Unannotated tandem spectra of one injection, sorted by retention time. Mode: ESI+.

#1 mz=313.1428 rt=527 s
(59.062, 5)
(91.056, 73)
(149.023, 100)
(205.086, 33)
(239.069, 3)
(259.197, 6)
(269.038, 3)
(271.941, 8)
(277.219, 8)
(278.204, 3)
(278.221, 2)
(295.230, 4)
(296.178, 3)
(296.207, 3)
(296.227, 12)
(296.242, 11)
(296.282, 3)
(313.146, 51)

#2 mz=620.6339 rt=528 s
(88.111, 1)
(254.293, 2)
(266.282, 12)
(272.938, 1)
(284.295, 3)
(325.310, 1)
(354.373, 6)
(414.251, 1)
(533.344, 1)
(537.246, 2)
(602.619, 20)
(603.549, 1)
(603.587, 3)
(618.658, 1)
(620.630, 100)

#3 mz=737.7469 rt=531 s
(88.114, 51)
(264.268, 6)
(614.622, 3)
(632.632, 39)
(650.643, 17)
(737.744, 100)

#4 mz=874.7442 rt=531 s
(557.457, 3)
(559.472, 4)
(561.488, 7)
(563.500, 4)
(571.471, 2)
(597.485, 10)
(599.503, 6)
(770.589, 4)
(787.594, 2)
(821.704, 5)
(839.709, 100)
(874.735, 72)

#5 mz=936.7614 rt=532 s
(285.223, 2)
(573.486, 6)
(575.501, 10)
(599.502, 43)
(601.516, 21)
(619.470, 3)
(621.486, 9)
(623.505, 4)
(645.485, 4)
(883.714, 3)
(901.725, 100)
(918.746, 3)
(936.756, 99)

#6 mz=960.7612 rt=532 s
(285.220, 1)
(309.223, 1)
(337.271, 2)
(339.287, 1)
(597.485, 2)
(599.500, 18)
(621.485, 7)
(623.499, 14)
(625.513, 8)
(645.486, 3)
(647.498, 1)
(907.720, 2)
(925.722, 55)
(942.737, 1)
(960.760, 100)

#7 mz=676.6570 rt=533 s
(264.267, 15)
(282.272, 4)
(290.284, 6)
(292.296, 9)
(369.354, 3)
(628.638, 3)
(640.641, 10)
(658.644, 100)

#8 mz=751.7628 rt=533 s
(88.113, 9)
(89.116, 1)
(101.108, 1)
(102.129, 29)
(118.124, 1)
(264.266, 3)
(265.276, 1)
(365.137, 1)
(370.351, 1)
(614.637, 1)
(616.598, 1)
(632.631, 15)
(634.643, 7)
(650.644, 8)
(651.661, 1)
(652.651, 5)
(710.380, 5)
(751.759, 100)

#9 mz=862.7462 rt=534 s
(243.210, 3)
(261.221, 10)
(317.247, 2)
(545.453, 13)
(549.485, 27)
(571.470, 14)
(573.484, 10)
(599.500, 19)
(809.696, 10)
(827.706, 100)
(862.742, 36)

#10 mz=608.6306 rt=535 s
(88.114, 2)
(102.125, 1)
(125.130, 1)
(268.299, 16)
(286.303, 2)
(286.318, 2)
(340.355, 7)
(353.224, 1)
(534.538, 1)
(573.554, 1)
(590.617, 24)
(591.349, 1)
(591.415, 1)
(591.552, 3)
(591.590, 9)
(591.618, 5)
(591.645, 2)
(608.629, 100)

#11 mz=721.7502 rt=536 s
(59.064, 12)
(88.114, 37)
(335.226, 1)
(369.354, 6)
(370.355, 9)
(397.271, 1)
(451.221, 1)
(580.538, 2)
(616.639, 2)
(634.646, 15)
(658.639, 1)
(686.557, 1)
(686.616, 2)
(704.556, 2)
(704.705, 1)
(719.428, 1)
(721.750, 100)

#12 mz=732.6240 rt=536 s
(88.114, 4)
(161.131, 1)
(184.075, 2)
(243.211, 1)
(369.351, 15)
(370.358, 1)
(461.349, 1)
(509.451, 2)
(547.340, 1)
(549.480, 3)
(646.645, 1)
(669.574, 1)
(697.635, 1)
(714.604, 3)
(714.633, 1)
(715.587, 2)
(730.297, 1)
(732.616, 100)

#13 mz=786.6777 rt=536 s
(88.114, 11)
(100.113, 2)
(184.073, 28)
(310.312, 4)
(311.314, 4)
(358.176, 1)
(361.274, 3)
(362.278, 3)
(369.352, 1)
(685.543, 3)
(699.590, 2)
(751.521, 1)
(769.506, 1)
(769.554, 9)
(786.682, 100)

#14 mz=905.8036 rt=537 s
(293.210, 14)
(294.214, 7)
(577.519, 26)
(578.521, 56)
(605.475, 29)
(606.479, 61)
(631.492, 45)
(632.495, 100)
(870.721, 17)
(888.573, 3)
(888.732, 29)

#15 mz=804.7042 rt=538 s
(88.114, 47)
(102.128, 6)
(413.268, 16)
(414.271, 8)
(493.423, 56)
(521.456, 22)
(531.394, 8)
(545.440, 6)
(547.468, 14)
(549.492, 10)
(573.482, 30)
(573.509, 6)
(575.500, 100)
(601.521, 22)
(687.640, 8)
(744.589, 7)
(745.501, 7)
(787.642, 27)

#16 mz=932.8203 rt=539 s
(88.113, 14)
(491.372, 13)
(493.389, 21)
(531.399, 12)
(533.419, 23)
(577.515, 21)
(603.532, 74)
(604.533, 29)
(605.540, 34)
(613.479, 24)
(615.498, 36)
(631.485, 28)
(632.493, 73)
(633.497, 100)
(641.515, 14)
(879.736, 29)
(897.740, 92)
(915.747, 41)

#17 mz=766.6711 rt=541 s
(88.114, 10)
(100.113, 3)
(102.129, 5)
(103.132, 1)
(132.139, 1)
(184.075, 1)
(308.294, 2)
(369.341, 1)
(537.488, 1)
(577.518, 1)
(580.534, 1)
(581.529, 1)
(646.666, 2)
(647.662, 1)
(679.566, 1)
(764.211, 1)
(766.671, 100)

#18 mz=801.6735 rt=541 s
(59.065, 3)
(88.114, 12)
(89.119, 1)
(184.074, 5)
(219.173, 2)
(369.351, 1)
(685.557, 1)
(697.614, 1)
(783.669, 1)
(784.631, 1)
(798.956, 1)
(801.680, 100)

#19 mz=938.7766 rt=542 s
(311.236, 4)
(573.483, 2)
(575.501, 16)
(576.506, 5)
(577.510, 5)
(599.501, 2)
(601.518, 23)
(621.485, 6)
(623.501, 11)
(647.502, 10)
(649.517, 2)
(885.734, 2)
(903.738, 100)
(920.767, 2)
(938.772, 58)

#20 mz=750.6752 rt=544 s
(59.064, 11)
(88.113, 100)
(365.317, 20)
(369.352, 14)
(371.361, 3)
(432.364, 7)
(452.380, 3)
(453.376, 6)
(469.347, 5)
(563.493, 4)
(567.490, 3)
(575.466, 5)
(683.649, 4)
(697.667, 3)
(701.679, 6)
(709.374, 5)
(715.585, 12)
(715.709, 11)

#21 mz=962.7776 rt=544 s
(309.221, 3)
(339.288, 3)
(599.499, 7)
(601.517, 58)
(623.502, 4)
(625.515, 20)
(627.531, 2)
(645.485, 6)
(647.504, 5)
(927.741, 78)
(944.761, 2)
(945.758, 2)
(962.772, 100)

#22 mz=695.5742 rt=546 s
(135.116, 1)
(147.117, 2)
(161.132, 2)
(175.148, 1)
(243.208, 1)
(259.240, 1)
(309.242, 2)
(327.233, 7)
(367.335, 1)
(369.350, 50)
(580.537, 24)
(695.575, 100)

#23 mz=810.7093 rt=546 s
(184.073, 29)
(465.394, 17)
(489.397, 7)
(491.403, 6)
(495.438, 8)
(509.427, 6)
(523.467, 15)
(537.450, 42)
(551.496, 8)
(565.483, 18)
(577.528, 3)
(599.503, 3)
(750.602, 3)
(751.531, 4)
(792.684, 4)
(793.633, 10)
(793.674, 5)
(810.702, 100)

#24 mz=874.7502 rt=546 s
(537.488, 10)
(561.490, 7)
(563.499, 3)
(575.479, 5)
(577.479, 8)
(578.518, 3)
(579.524, 6)
(583.471, 3)
(589.496, 4)
(597.497, 3)
(600.500, 5)
(601.498, 9)
(603.498, 3)
(615.498, 9)
(787.603, 9)
(839.709, 32)
(857.739, 54)
(874.750, 100)

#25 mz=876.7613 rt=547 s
(243.208, 2)
(261.220, 6)
(549.485, 2)
(559.472, 8)
(561.490, 2)
(563.500, 19)
(573.481, 5)
(585.488, 9)
(599.503, 10)
(789.615, 2)
(823.709, 8)
(841.724, 100)
(876.756, 78)

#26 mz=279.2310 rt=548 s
(67.058, 4)
(81.070, 3)
(95.089, 2)
(98.976, 73)
(121.028, 4)
(149.023, 100)
(149.066, 3)
(158.997, 52)
(159.032, 47)
(163.121, 3)
(173.049, 6)
(177.007, 3)
(201.046, 79)
(205.086, 9)
(219.015, 4)
(219.054, 21)
(219.091, 12)
(279.229, 20)

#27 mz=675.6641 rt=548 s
(360.351, 42)
(640.625, 100)
(658.636, 4)
(675.662, 15)

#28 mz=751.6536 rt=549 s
(59.063, 7)
(88.114, 6)
(102.129, 1)
(348.151, 2)
(365.152, 5)
(369.350, 2)
(370.341, 1)
(370.359, 2)
(383.169, 4)
(660.656, 1)
(702.659, 1)
(716.623, 1)
(716.751, 1)
(733.508, 1)
(734.592, 1)
(734.713, 1)
(749.281, 1)
(751.649, 100)

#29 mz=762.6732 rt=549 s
(74.098, 12)
(102.129, 1)
(184.074, 2)
(369.349, 2)
(441.381, 1)
(679.597, 1)
(680.617, 31)
(702.603, 2)
(745.712, 1)
(762.669, 100)

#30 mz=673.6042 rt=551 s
(135.117, 3)
(147.118, 3)
(148.121, 2)
(161.133, 4)
(162.138, 2)
(243.210, 2)
(287.270, 3)
(303.233, 6)
(304.236, 7)
(305.241, 4)
(358.337, 7)
(367.336, 3)
(368.341, 7)
(369.352, 40)
(370.355, 100)
(371.359, 68)
(638.615, 44)
(640.626, 4)

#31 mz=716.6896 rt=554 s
(59.064, 17)
(88.113, 1)
(369.354, 2)
(698.692, 1)
(699.583, 1)
(714.374, 1)
(716.688, 100)

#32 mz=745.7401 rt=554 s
(59.065, 4)
(88.078, 4)
(88.114, 61)
(184.073, 1)
(383.368, 1)
(384.373, 4)
(467.401, 1)
(489.392, 1)
(604.532, 3)
(680.622, 1)
(685.630, 1)
(687.565, 29)
(710.591, 1)
(710.647, 1)
(727.614, 4)
(727.703, 1)
(745.735, 100)

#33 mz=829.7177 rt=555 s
(184.074, 1)
(239.237, 1)
(243.209, 2)
(261.221, 6)
(313.272, 3)
(317.248, 2)
(499.448, 2)
(545.447, 1)
(551.500, 23)
(573.485, 30)
(680.619, 1)
(687.565, 2)
(769.519, 1)
(769.575, 1)
(811.712, 11)
(812.628, 1)
(812.659, 1)
(829.717, 100)

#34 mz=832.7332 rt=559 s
(88.114, 27)
(519.438, 2)
(521.453, 100)
(533.414, 2)
(547.467, 8)
(549.486, 18)
(559.435, 3)
(573.486, 12)
(575.498, 32)
(577.517, 2)
(587.459, 3)
(601.517, 18)
(603.530, 9)
(773.507, 2)
(815.674, 24)

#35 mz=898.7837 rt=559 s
(261.220, 3)
(597.484, 5)
(599.499, 19)
(601.514, 4)
(603.529, 13)
(863.746, 7)
(881.753, 100)

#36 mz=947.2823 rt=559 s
(59.065, 3)
(664.495, 3)
(665.506, 2)
(690.522, 2)
(947.283, 100)

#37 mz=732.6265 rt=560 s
(88.113, 4)
(161.133, 5)
(184.075, 2)
(243.213, 2)
(257.228, 2)
(329.242, 4)
(367.335, 4)
(369.351, 100)
(370.346, 2)
(697.585, 22)
(715.594, 3)
(732.619, 55)

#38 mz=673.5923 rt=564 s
(135.118, 2)
(147.116, 2)
(161.131, 3)
(175.145, 2)
(215.178, 2)
(243.210, 2)
(257.224, 2)
(305.247, 9)
(367.332, 14)
(369.350, 91)
(673.586, 100)

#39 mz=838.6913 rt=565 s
(493.422, 10)
(517.421, 3)
(519.438, 3)
(523.469, 1)
(537.452, 2)
(541.422, 1)
(543.437, 1)
(551.502, 5)
(565.480, 16)
(573.486, 1)
(575.498, 2)
(593.509, 2)
(595.473, 1)
(599.499, 3)
(761.498, 2)
(773.543, 2)
(821.658, 5)
(838.690, 100)

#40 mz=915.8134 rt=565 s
(277.215, 6)
(285.221, 5)
(577.516, 20)
(578.521, 34)
(596.473, 5)
(597.486, 5)
(598.488, 10)
(602.522, 5)
(603.531, 11)
(604.536, 19)
(614.486, 5)
(615.493, 18)
(616.499, 45)
(618.514, 10)
(623.501, 7)
(624.502, 15)
(880.742, 87)
(898.753, 100)

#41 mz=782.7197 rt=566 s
(59.066, 1)
(88.114, 22)
(184.073, 4)
(523.475, 3)
(551.503, 11)
(579.538, 1)
(723.477, 1)
(747.650, 1)
(765.641, 1)
(765.681, 1)
(782.716, 100)

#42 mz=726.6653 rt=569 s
(88.114, 2)
(183.175, 1)
(211.204, 1)
(439.375, 4)
(453.392, 14)
(467.407, 25)
(481.423, 21)
(495.438, 3)
(509.455, 25)
(523.453, 1)
(523.473, 1)
(537.487, 14)
(565.524, 1)
(691.629, 1)
(724.330, 1)
(726.660, 100)

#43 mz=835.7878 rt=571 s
(88.114, 100)
(89.116, 13)
(521.451, 4)
(522.455, 5)
(547.471, 4)
(548.470, 7)
(549.489, 9)
(550.471, 5)
(550.494, 11)
(562.454, 5)
(575.499, 24)
(576.504, 57)
(577.518, 6)
(578.521, 16)
(603.535, 10)
(604.534, 30)
(769.628, 6)
(818.678, 8)

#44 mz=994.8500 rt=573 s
(88.114, 3)
(339.277, 3)
(427.348, 3)
(429.371, 28)
(430.379, 2)
(445.365, 9)
(463.373, 2)
(533.476, 2)
(601.511, 2)
(603.530, 15)
(629.549, 3)
(633.567, 3)
(675.537, 3)
(677.546, 16)
(959.797, 100)
(976.842, 11)

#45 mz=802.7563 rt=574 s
(264.268, 15)
(481.422, 7)
(502.498, 17)
(503.407, 8)
(505.424, 9)
(507.443, 5)
(522.514, 5)
(529.422, 5)
(545.453, 5)
(547.469, 7)
(573.485, 5)
(575.498, 4)
(578.517, 7)
(579.521, 8)
(601.515, 20)
(784.749, 100)
(785.657, 6)
(802.758, 36)

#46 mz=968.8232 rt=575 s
(311.235, 3)
(577.517, 4)
(603.532, 9)
(605.547, 16)
(606.553, 3)
(607.557, 3)
(623.498, 3)
(631.562, 7)
(649.513, 14)
(651.530, 18)
(653.546, 3)
(677.550, 3)
(933.786, 100)
(968.818, 99)

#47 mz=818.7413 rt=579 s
(518.427, 30)
(519.436, 55)
(520.443, 81)
(521.448, 100)
(522.459, 62)
(523.461, 54)
(544.444, 14)
(545.451, 22)
(546.455, 23)
(547.464, 23)
(572.473, 18)
(573.478, 29)
(574.489, 15)
(575.494, 23)
(600.506, 51)
(601.509, 91)
(783.676, 15)
(801.686, 94)

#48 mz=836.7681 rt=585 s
(88.114, 43)
(523.471, 2)
(549.486, 9)
(551.499, 3)
(563.466, 2)
(575.502, 2)
(577.517, 27)
(605.546, 3)
(819.699, 2)
(836.759, 100)

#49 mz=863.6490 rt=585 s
(88.113, 38)
(89.116, 4)
(548.464, 1)
(549.473, 1)
(550.487, 3)
(563.472, 1)
(575.501, 11)
(576.500, 28)
(577.517, 1)
(578.520, 3)
(589.480, 1)
(592.505, 1)
(602.518, 2)
(603.535, 12)
(604.534, 36)
(797.660, 2)
(846.719, 2)
(863.643, 100)

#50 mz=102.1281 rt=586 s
(57.073, 1)
(58.069, 43)
(60.049, 50)
(60.085, 18)
(72.083, 8)
(74.099, 29)
(102.129, 100)

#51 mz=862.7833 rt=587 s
(88.114, 44)
(547.473, 1)
(549.487, 5)
(563.464, 1)
(575.501, 29)
(577.516, 9)
(589.480, 1)
(603.533, 16)
(845.722, 3)
(862.774, 100)

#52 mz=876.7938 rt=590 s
(74.099, 4)
(75.101, 1)
(88.114, 1)
(102.128, 24)
(563.515, 1)
(575.483, 1)
(575.508, 1)
(577.516, 1)
(603.542, 3)
(789.615, 1)
(858.768, 1)
(858.809, 1)
(859.688, 1)
(859.789, 1)
(874.701, 1)
(876.790, 100)

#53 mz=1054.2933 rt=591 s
(184.074, 2)
(207.032, 1)
(221.085, 2)
(281.053, 5)
(295.102, 1)
(341.017, 2)
(355.069, 11)
(369.126, 1)
(415.039, 2)
(429.088, 7)
(489.042, 1)
(503.105, 6)
(577.131, 1)
(823.682, 1)
(1037.264, 2)
(1054.292, 100)

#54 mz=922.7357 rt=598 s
(337.273, 8)
(338.278, 8)
(339.286, 8)
(574.491, 11)
(575.495, 12)
(599.498, 27)
(600.504, 74)
(601.510, 90)
(602.521, 66)
(603.523, 64)
(622.488, 22)
(623.494, 38)
(624.505, 39)
(625.509, 52)
(626.518, 18)
(627.521, 22)
(649.509, 8)
(905.746, 100)

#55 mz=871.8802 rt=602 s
(549.485, 45)
(550.489, 72)
(571.470, 14)
(572.473, 27)
(573.485, 35)
(574.488, 63)
(575.501, 55)
(576.503, 93)
(577.517, 17)
(578.520, 32)
(597.485, 43)
(598.488, 86)
(599.501, 13)
(600.503, 31)
(602.518, 10)
(626.520, 12)
(836.716, 15)
(854.725, 100)

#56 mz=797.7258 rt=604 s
(495.434, 3)
(496.440, 6)
(497.445, 9)
(498.450, 4)
(521.455, 2)
(522.456, 7)
(523.461, 14)
(524.465, 13)
(525.477, 5)
(526.479, 3)
(550.487, 2)
(551.491, 7)
(552.495, 8)
(553.510, 2)
(578.522, 3)
(579.528, 6)
(580.522, 8)
(797.729, 100)

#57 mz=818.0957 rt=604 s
(102.127, 4)
(265.264, 6)
(518.517, 20)
(518.536, 18)
(520.536, 29)
(536.541, 9)
(574.493, 7)
(782.721, 15)
(799.694, 5)
(800.757, 25)
(800.792, 100)

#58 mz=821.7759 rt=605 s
(263.237, 5)
(519.440, 5)
(520.443, 8)
(521.455, 39)
(522.458, 62)
(523.470, 69)
(524.473, 94)
(547.470, 68)
(548.473, 100)
(549.485, 23)
(550.490, 46)
(575.501, 54)
(576.504, 93)
(577.517, 8)
(578.520, 21)
(603.533, 10)
(604.537, 29)
(804.713, 11)

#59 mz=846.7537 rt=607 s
(237.221, 3)
(245.226, 4)
(263.237, 12)
(265.252, 3)
(311.257, 3)
(313.273, 5)
(547.467, 74)
(549.482, 100)
(551.504, 13)
(573.482, 88)
(575.497, 82)
(577.514, 13)
(601.513, 80)
(603.529, 9)
(811.712, 10)
(829.721, 50)
(844.036, 6)
(846.747, 79)

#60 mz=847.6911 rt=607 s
(263.237, 7)
(547.469, 50)
(548.472, 72)
(549.483, 76)
(550.486, 100)
(551.499, 5)
(552.505, 10)
(573.484, 62)
(574.487, 93)
(575.499, 55)
(576.502, 81)
(578.519, 9)
(601.515, 43)
(602.518, 80)
(604.533, 6)
(812.715, 9)
(830.726, 47)
(845.038, 5)

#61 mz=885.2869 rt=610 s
(264.267, 15)
(563.501, 33)
(564.500, 19)
(575.499, 7)
(580.825, 38)
(581.833, 15)
(585.484, 8)
(586.596, 9)
(587.504, 11)
(599.499, 7)
(612.882, 23)
(613.888, 10)
(866.829, 51)
(867.750, 8)
(867.835, 15)
(868.753, 15)
(877.720, 14)
(885.283, 100)

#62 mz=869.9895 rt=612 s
(88.116, 100)
(89.118, 51)
(236.235, 18)
(250.257, 60)
(263.257, 13)
(553.512, 9)
(570.556, 10)
(572.580, 67)
(573.506, 10)
(574.478, 19)
(588.595, 68)
(589.593, 19)
(599.502, 78)
(782.555, 67)
(782.588, 11)
(782.608, 22)
(809.802, 34)
(869.979, 24)

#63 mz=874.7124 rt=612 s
(261.222, 6)
(262.225, 5)
(263.235, 4)
(573.485, 13)
(574.490, 40)
(575.496, 68)
(576.504, 85)
(577.509, 100)
(578.520, 49)
(579.524, 50)
(599.502, 23)
(600.505, 77)
(601.509, 93)
(602.521, 15)
(603.524, 19)
(839.737, 13)
(857.748, 87)
(871.963, 4)

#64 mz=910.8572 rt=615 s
(262.252, 9)
(264.267, 5)
(287.237, 8)
(327.288, 5)
(563.501, 19)
(577.517, 10)
(589.517, 100)
(591.533, 25)
(611.498, 20)
(612.603, 17)
(613.515, 20)
(623.501, 29)
(625.516, 10)
(630.616, 18)
(637.518, 10)
(828.708, 22)
(892.843, 88)
(893.755, 42)

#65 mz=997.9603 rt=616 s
(88.113, 13)
(116.144, 33)
(117.147, 5)
(630.597, 3)
(630.633, 2)
(823.747, 2)
(823.769, 2)
(824.754, 3)
(827.683, 5)
(849.775, 5)
(853.726, 6)
(854.687, 3)
(854.722, 2)
(892.846, 8)
(910.875, 3)
(929.748, 3)
(962.863, 2)
(997.948, 100)

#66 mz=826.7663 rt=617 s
(523.469, 2)
(524.470, 5)
(525.479, 8)
(526.478, 12)
(527.482, 6)
(549.498, 1)
(550.490, 5)
(551.491, 15)
(552.496, 19)
(553.497, 16)
(554.510, 3)
(555.513, 2)
(578.514, 2)
(579.524, 6)
(580.527, 10)
(581.529, 7)
(608.549, 1)
(826.765, 100)

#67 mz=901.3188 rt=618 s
(287.237, 8)
(576.510, 8)
(577.513, 31)
(578.519, 100)
(579.525, 92)
(580.527, 15)
(596.856, 13)
(597.855, 8)
(599.500, 10)
(600.501, 17)
(601.514, 36)
(602.512, 15)
(603.530, 12)
(626.517, 20)
(627.522, 29)
(883.761, 28)
(884.767, 13)
(901.313, 33)

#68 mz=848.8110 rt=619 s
(239.236, 4)
(263.236, 6)
(313.273, 5)
(547.470, 9)
(549.483, 61)
(551.499, 72)
(575.499, 100)
(577.513, 47)
(603.531, 32)
(813.729, 2)
(831.740, 9)
(846.047, 3)

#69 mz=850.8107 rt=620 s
(263.237, 2)
(548.475, 3)
(549.485, 15)
(550.490, 37)
(551.495, 52)
(552.505, 52)
(553.508, 54)
(575.502, 30)
(576.505, 88)
(577.508, 100)
(578.520, 21)
(579.524, 25)
(603.532, 2)
(604.536, 9)
(605.540, 13)
(833.748, 6)

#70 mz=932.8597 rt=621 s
(74.098, 4)
(75.101, 1)
(102.129, 20)
(929.871, 1)
(932.856, 100)

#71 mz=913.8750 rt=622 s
(264.268, 7)
(590.520, 9)
(591.533, 14)
(592.535, 25)
(608.859, 20)
(609.865, 81)
(610.870, 88)
(611.877, 62)
(612.882, 36)
(613.512, 6)
(613.889, 15)
(614.520, 15)
(615.626, 7)
(616.535, 10)
(626.517, 11)
(640.538, 7)
(895.865, 100)
(896.781, 25)

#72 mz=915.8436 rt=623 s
(59.064, 34)
(609.865, 4)
(610.871, 45)
(611.876, 100)
(612.882, 72)
(613.888, 27)
(614.889, 2)
(897.873, 5)

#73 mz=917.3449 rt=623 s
(611.878, 16)
(612.882, 93)
(613.889, 69)
(614.894, 10)
(917.340, 100)

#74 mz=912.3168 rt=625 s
(327.288, 1)
(591.536, 4)
(606.845, 2)
(607.850, 19)
(608.858, 21)
(609.865, 19)
(610.872, 14)
(611.503, 1)
(611.875, 9)
(612.881, 6)
(613.516, 2)
(613.890, 3)
(614.616, 1)
(625.521, 1)
(894.871, 3)
(895.785, 1)
(905.753, 3)
(912.311, 100)

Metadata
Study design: Glioblastoma stem-like cells (GSC 8-11) were transduced with lentiviral shRNA against ACADM (two hairpins) or a scrambled control to see how lipid levels change when ACADM is knocked down. Each sample was split into four replicates for lipidomics.
Run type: pooled QC
Dataset: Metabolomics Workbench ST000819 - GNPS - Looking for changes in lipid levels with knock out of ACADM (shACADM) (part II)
